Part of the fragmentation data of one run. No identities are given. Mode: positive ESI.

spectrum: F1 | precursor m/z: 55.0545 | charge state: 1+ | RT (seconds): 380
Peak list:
51.023;2,
53.002;20,
53.039;36,
55.054;100

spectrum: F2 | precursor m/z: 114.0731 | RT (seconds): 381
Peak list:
55.935;2,
68.049;2,
72.081;4,
72.937;100,
73.047;6,
86.071;2,
90.947;68,
91.057;22,
108.958;17

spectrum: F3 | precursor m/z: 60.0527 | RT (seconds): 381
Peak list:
59.930;1,
60.045;53,
60.053;100,
60.081;57

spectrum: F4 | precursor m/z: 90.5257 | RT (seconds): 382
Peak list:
55.935;3,
61.011;2,
62.990;3,
65.039;4,
71.929;8,
72.081;14,
72.937;100,
73.047;15,
79.021;4,
81.000;3

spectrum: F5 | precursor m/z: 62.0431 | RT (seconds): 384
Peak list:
56.226;3,
59.521;4,
62.043;100

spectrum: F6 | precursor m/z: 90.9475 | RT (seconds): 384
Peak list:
55.054;2,
55.935;2,
61.011;3,
62.990;5,
65.039;4,
72.937;100,
73.047;31,
79.021;9,
81.000;5,
90.948;68

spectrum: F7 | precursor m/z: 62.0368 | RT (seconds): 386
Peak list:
62.032;19,
62.037;62,
62.043;100

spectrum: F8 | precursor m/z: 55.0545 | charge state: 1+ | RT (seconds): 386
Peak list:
51.023;2,
53.003;16,
53.039;34,
55.055;100

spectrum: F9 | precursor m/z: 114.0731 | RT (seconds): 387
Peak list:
68.049;3,
72.081;4,
72.937;100,
73.047;5,
86.071;3,
90.948;66,
91.057;19,
108.958;16

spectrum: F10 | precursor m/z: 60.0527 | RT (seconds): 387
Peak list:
54.006;1,
60.053;100

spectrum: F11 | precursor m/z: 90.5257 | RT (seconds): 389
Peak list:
61.011;2,
62.990;2,
65.039;4,
71.929;10,
72.081;19,
72.937;100,
73.047;21,
79.021;5,
81.000;3

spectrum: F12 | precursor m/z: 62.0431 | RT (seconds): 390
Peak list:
51.794;3,
53.160;4,
60.376;3,
62.043;100

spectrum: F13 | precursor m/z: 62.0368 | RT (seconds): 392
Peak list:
56.900;5,
62.037;100

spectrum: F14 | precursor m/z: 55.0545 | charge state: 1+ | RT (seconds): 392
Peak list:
53.003;17,
53.039;41,
55.054;100

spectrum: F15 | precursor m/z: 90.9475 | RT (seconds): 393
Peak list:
55.935;2,
61.011;3,
62.990;4,
65.039;4,
72.937;100,
73.047;24,
73.084;2,
79.021;6,
81.000;4,
90.948;68

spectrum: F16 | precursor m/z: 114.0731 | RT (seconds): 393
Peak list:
68.050;3,
72.081;4,
72.937;100,
73.047;6,
86.071;3,
90.948;70,
91.057;22,
108.958;19

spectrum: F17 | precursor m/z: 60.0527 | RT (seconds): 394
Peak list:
54.006;1,
56.976;1,
60.053;100

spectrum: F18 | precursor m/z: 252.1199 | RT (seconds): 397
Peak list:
57.924;2,
60.056;3,
69.901;2,
116.966;3,
144.961;8,
170.038;3,
187.007;3,
193.072;77,
210.099;3,
235.093;74,
236.077;8,
252.120;100

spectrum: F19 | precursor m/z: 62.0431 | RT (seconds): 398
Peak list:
55.738;4,
59.521;6,
62.043;100

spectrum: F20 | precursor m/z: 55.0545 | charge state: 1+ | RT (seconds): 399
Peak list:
51.023;2,
51.110;1,
53.002;17,
53.039;39,
55.055;100

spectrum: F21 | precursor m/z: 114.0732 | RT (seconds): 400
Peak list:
68.050;3,
72.081;2,
72.937;100,
73.047;4,
90.948;66,
91.057;15,
108.958;15

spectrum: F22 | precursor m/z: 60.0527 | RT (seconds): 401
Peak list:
59.930;1,
60.045;100,
60.053;41,
60.081;45

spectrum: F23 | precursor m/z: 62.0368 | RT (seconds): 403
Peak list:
56.415;7,
59.521;11,
62.037;100

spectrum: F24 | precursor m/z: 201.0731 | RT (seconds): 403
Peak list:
84.960;23,
96.980;5,
106.005;6,
112.087;6,
139.966;7,
141.958;10,
146.996;19,
155.975;14,
156.983;8,
159.969;15,
177.956;17,
201.073;100

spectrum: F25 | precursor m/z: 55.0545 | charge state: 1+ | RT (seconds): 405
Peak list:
50.015;1,
51.023;2,
51.991;1,
53.003;17,
53.039;33,
55.055;100

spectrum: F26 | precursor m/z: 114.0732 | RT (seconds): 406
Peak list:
72.081;2,
72.937;100,
73.047;4,
90.948;67,
91.057;14,
108.958;17

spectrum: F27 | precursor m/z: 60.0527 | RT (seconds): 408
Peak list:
60.045;100,
60.053;23,
60.081;33

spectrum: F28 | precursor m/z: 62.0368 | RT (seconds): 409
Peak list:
54.744;5,
59.521;18,
62.037;100

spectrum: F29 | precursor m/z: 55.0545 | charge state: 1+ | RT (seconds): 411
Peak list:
51.023;1,
53.003;18,
53.039;35,
55.055;100

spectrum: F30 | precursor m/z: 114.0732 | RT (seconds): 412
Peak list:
72.081;2,
72.937;100,
73.047;3,
90.948;66,
91.057;14,
108.958;17

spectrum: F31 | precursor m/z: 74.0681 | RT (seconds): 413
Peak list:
54.042;7,
55.935;7,
56.050;18,
56.058;100,
57.034;11,
57.045;3,
59.521;7,
62.815;4,
68.526;4,
71.029;4,
74.068;24

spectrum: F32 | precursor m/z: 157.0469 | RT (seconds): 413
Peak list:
53.939;16,
72.937;5,
74.937;25,
86.973;4,
92.886;4,
92.948;16,
115.964;100,
116.966;6,
126.955;17,
133.950;6,
133.975;49,
140.815;4,
144.966;15,
151.961;13,
157.047;14

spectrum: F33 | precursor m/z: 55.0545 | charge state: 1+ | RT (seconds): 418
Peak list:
51.023;2,
53.003;20,
53.039;39,
55.054;100

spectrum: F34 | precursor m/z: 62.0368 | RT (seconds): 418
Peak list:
52.489;5,
59.521;15,
60.085;4,
62.037;100

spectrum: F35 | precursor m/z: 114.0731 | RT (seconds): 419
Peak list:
72.937;100,
73.047;3,
90.948;68,
91.057;14,
108.958;16

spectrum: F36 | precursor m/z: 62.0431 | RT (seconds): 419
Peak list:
52.883;3,
58.998;3,
59.521;7,
62.043;100

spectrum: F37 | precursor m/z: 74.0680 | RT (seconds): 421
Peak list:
54.042;5,
55.935;6,
56.050;20,
56.058;100,
57.034;8,
57.045;4,
59.521;7,
68.526;5,
71.029;6,
74.068;25

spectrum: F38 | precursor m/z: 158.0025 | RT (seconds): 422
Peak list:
70.942;5,
88.952;4,
95.049;3,
97.007;28,
106.992;36,
111.968;17,
112.076;5,
112.112;7,
125.002;100,
129.137;3,
129.979;11,
140.070;4

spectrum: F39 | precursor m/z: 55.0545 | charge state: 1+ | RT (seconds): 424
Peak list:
51.023;1,
53.002;17,
53.039;35,
55.054;100

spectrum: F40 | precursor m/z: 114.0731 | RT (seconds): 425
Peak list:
72.081;3,
72.937;100,
73.047;5,
90.948;70,
91.057;17,
108.958;17

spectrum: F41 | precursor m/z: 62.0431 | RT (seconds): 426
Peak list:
53.509;3,
56.258;3,
59.521;11,
62.043;100

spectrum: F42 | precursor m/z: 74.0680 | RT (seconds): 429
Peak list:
54.042;5,
55.935;6,
56.050;22,
56.058;100,
57.034;10,
57.045;4,
59.521;10,
60.520;4,
68.580;4,
70.964;3,
71.029;10,
74.068;23

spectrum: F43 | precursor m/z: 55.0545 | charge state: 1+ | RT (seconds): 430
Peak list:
51.023;1,
53.003;17,
53.039;42,
55.055;100

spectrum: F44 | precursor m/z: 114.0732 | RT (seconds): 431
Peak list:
72.081;3,
72.937;100,
73.047;4,
90.948;64,
91.057;16,
108.958;16

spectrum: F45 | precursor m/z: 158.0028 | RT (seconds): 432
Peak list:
78.997;3,
97.008;27,
106.992;22,
111.968;9,
112.076;3,
112.112;4,
125.002;100,
129.979;3,
140.001;22,
158.002;3

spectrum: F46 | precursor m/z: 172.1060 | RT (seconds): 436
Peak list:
106.065;3,
126.101;100,
127.012;4,
134.060;9,
135.068;12,
137.069;3,
148.977;6,
155.007;5,
172.106;5

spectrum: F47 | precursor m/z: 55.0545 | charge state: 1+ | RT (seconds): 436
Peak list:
53.003;17,
53.039;41,
55.054;100

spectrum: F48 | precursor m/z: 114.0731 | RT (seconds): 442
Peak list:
72.081;2,
72.937;100,
73.047;4,
90.948;63,
91.057;18,
108.958;17

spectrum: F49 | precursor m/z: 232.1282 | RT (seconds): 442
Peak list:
139.095;8,
140.071;3,
167.110;3,
168.093;12,
185.120;100,
215.102;4,
232.129;37

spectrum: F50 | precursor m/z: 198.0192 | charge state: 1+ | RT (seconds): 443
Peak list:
137.987;100,
180.009;15,
198.019;46

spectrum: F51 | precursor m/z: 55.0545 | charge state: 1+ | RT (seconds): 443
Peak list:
51.023;1,
53.002;17,
53.039;36,
55.055;100

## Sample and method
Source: Homo sapiens
Run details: method: LC-MS/MS positive, data-dependent MS2 setting IE2; material: serum
Data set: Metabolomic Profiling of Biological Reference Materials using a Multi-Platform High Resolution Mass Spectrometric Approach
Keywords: Metabolomics, Biofluid
